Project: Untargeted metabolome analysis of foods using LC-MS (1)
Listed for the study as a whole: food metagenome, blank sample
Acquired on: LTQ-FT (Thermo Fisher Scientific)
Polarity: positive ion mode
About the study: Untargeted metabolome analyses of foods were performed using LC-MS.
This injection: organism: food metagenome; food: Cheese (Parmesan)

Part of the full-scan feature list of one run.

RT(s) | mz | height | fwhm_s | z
1277 | 247.165 | 3.7e4 | 30 | -
1277 | 560.322 | 1.6e4 | 26 | -
1284 | 614.737 | 2.2e4 | 66 | -
1287 | 294.180 | 5.1e4 | 37 | 1
1287 | 1122.343 | 1.7e4 | 57 | -
1290 | 563.831 | 2.2e4 | 65 | -
1292 | 964.821 | 2.6e4 | 139 | -
1292 | 747.090 | 1.8e4 | 31 | -
1294 | 543.290 | 6.6e4 | 34 | -
1294 | 843.093 | 3.1e4 | 33 | -
1298 | 959.675 | 2.3e4 | 136 | -
1302 | 324.206 | 2.0e4 | 237 | -
1304 | 967.410 | 1.9e4 | 34 | -
1304 | 394.592 | 1.6e4 | 23 | -
1315 | 288.100 | 2.9e4 | 29 | -
1315 | 348.176 | 1.9e4 | 26 | -
1319 | 280.201 | 4.1e4 | 39 | -
1328 | 682.847 | 1.9e4 | 25 | 2
1343 | 293.170 | 1.9e4 | 29 | -
1347 | 416.255 | 1.4e5 | 23 | 2
1347 | 831.498 | 2.7e4 | 20 | -
1351 | 277.839 | 7.5e4 | 20 | 3
1355 | 394.586 | 1.5e4 | 32 | -
1359 | 519.294 | 9.9e4 | 21 | 1
1359 | 260.151 | 4.1e4 | 24 | 2
1363 | 389.202 | 7.9e4 | 27 | -
1363 | 386.203 | 6.0e4 | 31 | -
1363 | 967.425 | 2.3e4 | 43 | -
1363 | 346.195 | 1.9e4 | 15 | -
1363 | 439.227 | 1.8e4 | 23 | -
1366 | 209.126 | 1.4e5 | 27 | 2
1366 | 229.639 | 3.5e4 | 19 | -
1368 | 997.350 | 3.0e4 | 23 | -
1368 | 843.092 | 2.9e4 | 69 | -
1368 | 696.305 | 2.7e4 | 12 | -
1371 | 975.372 | 1.2e5 | 23 | 1
1371 | 488.191 | 2.8e4 | 23 | -
1378 | 478.196 | 5.8e4 | 22 | -
1382 | 349.153 | 1.2e5 | 25 | 1
1382 | 726.344 | 5.0e4 | 16 | 2
1382 | 371.135 | 1.8e4 | 22 | -
1386 | 579.297 | 1.3e5 | 23 | 1
1386 | 290.152 | 3.7e4 | 23 | -
1390 | 322.186 | 1.7e5 | 26 | 1
1390 | 245.160 | 2.7e4 | 19 | -
1397 | 215.139 | 1.6e5 | 52 | 1
1397 | 253.118 | 1.6e4 | 23 | -
1401 | 696.290 | 1.5e5 | 19 | 1
1401 | 417.197 | 7.3e4 | 22 | -
1401 | 276.155 | 7.1e4 | 22 | -
1401 | 429.269 | 6.6e4 | 37 | -
1404 | 718.273 | 7.7e4 | 19 | -
1404 | 746.856 | 6.6e4 | 15 | 2
1404 | 247.110 | 4.3e4 | 25 | -
1409 | 593.223 | 2.1e4 | 14 | -
1412 | 279.137 | 5.9e4 | 18 | -
1415 | 328.138 | 1.8e4 | 168 | -
1415 | 287.160 | 1.7e4 | 17 | -
1419 | 391.283 | 1.9e4 | 139 | -
1423 | 468.747 | 1.8e5 | 13 | 2
1423 | 431.285 | 5.0e4 | 25 | -
1423 | 433.301 | 3.3e4 | 15 | -
1423 | 518.835 | 1.6e4 | 25 | -
1426 | 217.154 | 1.5e5 | 22 | 1
1426 | 526.320 | 2.8e4 | 31 | -
1426 | 332.217 | 2.0e4 | 19 | -
1428 | 320.181 | 6.7e5 | 21 | 1
1428 | 639.354 | 1.3e5 | 14 | -
1428 | 519.210 | 2.8e4 | 86 | -
1428 | 451.274 | 2.7e4 | 14 | -
1431 | 485.259 | 1.6e5 | 20 | 1
1431 | 772.294 | 1.1e5 | 17 | -
1431 | 661.335 | 9.5e4 | 14 | -
1431 | 344.192 | 7.7e4 | 21 | -
1431 | 294.144 | 5.3e4 | 17 | -
1431 | 342.163 | 3.4e4 | 21 | -
1431 | 392.227 | 2.5e4 | 20 | -
1439 | 675.749 | 2.3e4 | 46 | -
1443 | 481.133 | 2.4e4 | 18 | -
1443 | 369.167 | 1.7e4 | 17 | -
1447 | 312.191 | 1.6e5 | 73 | 1
1447 | 345.212 | 9.9e4 | 20 | -
1447 | 424.241 | 7.9e4 | 14 | -
1447 | 283.128 | 6.3e4 | 18 | -
1447 | 476.216 | 5.2e4 | 17 | -
1447 | 510.289 | 3.4e4 | 17 | -
1447 | 394.587 | 3.1e4 | 29 | -
1447 | 623.370 | 2.8e4 | 43 | -
1450 | 247.128 | 1.8e5 | 23 | -
1450 | 613.689 | 2.4e4 | 34 | -
1450 | 561.626 | 1.9e4 | 18 | -
1454 | 785.327 | 9.2e4 | 13 | -
1454 | 577.163 | 5.7e4 | 22 | -
1454 | 332.115 | 2.2e4 | 87 | -
1457 | 561.188 | 5.7e5 | 19 | 1
1457 | 704.284 | 3.5e5 | 19 | 1
1457 | 714.232 | 1.2e5 | 17 | -
1457 | 1099.384 | 8.2e4 | 13 | -
1457 | 679.386 | 6.7e4 | 22 | -
1457 | 560.756 | 1.9e4 | 16 | -
1460 | 787.281 | 5.8e4 | 22 | -
1460 | 517.715 | 4.5e4 | 33 | -
1460 | 550.161 | 4.5e4 | 56 | -
1460 | 1120.617 | 3.7e4 | 27 | -
1460 | 839.163 | 3.0e4 | 36 | -
1460 | 847.056 | 2.6e4 | 22 | -
1463 | 297.180 | 4.7e4 | 68 | -
1466 | 331.164 | 2.2e5 | 47 | 1
1466 | 440.249 | 8.0e4 | 18 | -
1466 | 556.362 | 5.9e4 | 92 | 1
1469 | 685.277 | 8.5e4 | 30 | 1
1469 | 610.566 | 3.3e4 | 39 | -
1472 | 563.831 | 3.0e4 | 90 | -
1472 | 539.292 | 2.3e4 | 36 | -
1476 | 207.112 | 2.0e5 | 62 | 1
1476 | 562.948 | 6.7e4 | 40 | -
1476 | 562.070 | 6.0e4 | 76 | -
1476 | 967.401 | 4.9e4 | 40 | -
1476 | 675.742 | 4.2e4 | 26 | -
1476 | 518.835 | 3.8e4 | 28 | -
1476 | 481.240 | 3.7e4 | 13 | -
1478 | 320.123 | 2.5e5 | 18 | -
1478 | 964.819 | 7.2e4 | 39 | -
1478 | 381.176 | 6.5e4 | 12 | -
1478 | 959.677 | 5.1e4 | 59 | -
1478 | 519.208 | 4.9e4 | 48 | -
1478 | 382.196 | 3.7e4 | 26 | -
1478 | 675.749 | 3.7e4 | 40 | -
1478 | 403.153 | 3.3e4 | 56 | -
1482 | 391.196 | 7.7e4 | 20 | -
1482 | 1124.103 | 4.2e4 | 30 | -
1487 | 1125.871 | 2.8e4 | 23 | -
1487 | 560.263 | 2.7e4 | 39 | -
1490 | 410.191 | 4.0e4 | 54 | -
1492 | 538.287 | 5.8e4 | 68 | -
1495 | 401.286 | 1.3e5 | 15 | -
1495 | 132.102 | 2.0e4 | 58 | -
1498 | 673.217 | 2.4e4 | 22 | -
1502 | 275.171 | 1.2e5 | 17 | -
1506 | 501.265 | 9.4e4 | 19 | -
1506 | 527.175 | 1.8e4 | 18 | -
1509 | 311.159 | 2.3e5 | 16 | -
1509 | 537.254 | 1.7e5 | 16 | -
1509 | 557.192 | 7.2e4 | 16 | -
1509 | 693.269 | 4.3e4 | 27 | -
1509 | 545.302 | 2.3e4 | 23 | -
1512 | 279.100 | 4.9e5 | 24 | 1
1512 | 505.195 | 2.1e5 | 24 | 1
1512 | 431.249 | 5.8e4 | 17 | -
1512 | 657.340 | 2.3e4 | 13 | -
1512 | 616.378 | 1.9e4 | 20 | -
1515 | 290.170 | 2.3e4 | 12 | -
1517 | 839.165 | 2.1e4 | 22 | -
1520 | 327.165 | 3.1e4 | 10 | -
1522 | 318.202 | 7.2e4 | 16 | -
1522 | 544.296 | 5.2e4 | 14 | -
1526 | 671.323 | 4.8e4 | 22 | -
1526 | 568.261 | 4.3e4 | 37 | -
1526 | 445.227 | 4.1e4 | 20 | -
1526 | 219.134 | 3.6e4 | 22 | -
1526 | 491.152 | 2.8e4 | 32 | -
1526 | 391.283 | 2.0e4 | 58 | -
1526 | 324.206 | 2.0e4 | 44 | -
1529 | 512.270 | 5.5e4 | 22 | -
1529 | 286.175 | 4.9e4 | 15 | -
1529 | 584.291 | 4.3e4 | 27 | -
1529 | 723.256 | 1.8e4 | 20 | -
1531 | 701.272 | 3.4e5 | 30 | 1
1531 | 453.197 | 2.5e5 | 47 | -
1531 | 717.247 | 7.8e4 | 22 | -
1534 | 227.102 | 8.2e4 | 42 | -
1534 | 1127.625 | 2.2e4 | 44 | -
1534 | 927.362 | 1.7e4 | 14 | -
1537 | 1017.384 | 1.1e5 | 13 | 1
1537 | 358.196 | 1.0e5 | 33 | 1
1537 | 342.165 | 5.1e4 | 59 | -
1540 | 505.227 | 9.1e4 | 11 | -
1540 | 390.186 | 5.2e4 | 11 | -
1540 | 844.367 | 4.2e4 | 22 | -
1542 | 618.275 | 5.5e5 | 46 | 1
1542 | 202.144 | 3.3e4 | 11 | -
1542 | 554.235 | 3.0e4 | 19 | -
1545 | 544.296 | 1.8e5 | 12 | -
1545 | 475.179 | 1.6e5 | 53 | -
1545 | 318.202 | 8.6e4 | 12 | -
1545 | 454.200 | 7.5e4 | 40 | -
1545 | 540.211 | 4.7e4 | 14 | -
1548 | 714.232 | 7.8e5 | 10 | 1
1548 | 775.244 | 2.3e5 | 17 | -
1548 | 270.144 | 2.1e5 | 55 | -
1548 | 610.564 | 8.5e4 | 57 | -
1555 | 207.112 | 7.7e5 | 47 | 1
1555 | 843.091 | 3.4e5 | 25 | -
1555 | 614.737 | 2.6e5 | 28 | -
1555 | 967.411 | 2.4e5 | 28 | -
1555 | 962.243 | 2.4e5 | 31 | -
1555 | 562.069 | 2.3e5 | 39 | -
1555 | 750.202 | 2.3e5 | 28 | -
1555 | 560.320 | 2.2e5 | 23 | -
1555 | 516.973 | 2.1e5 | 20 | -
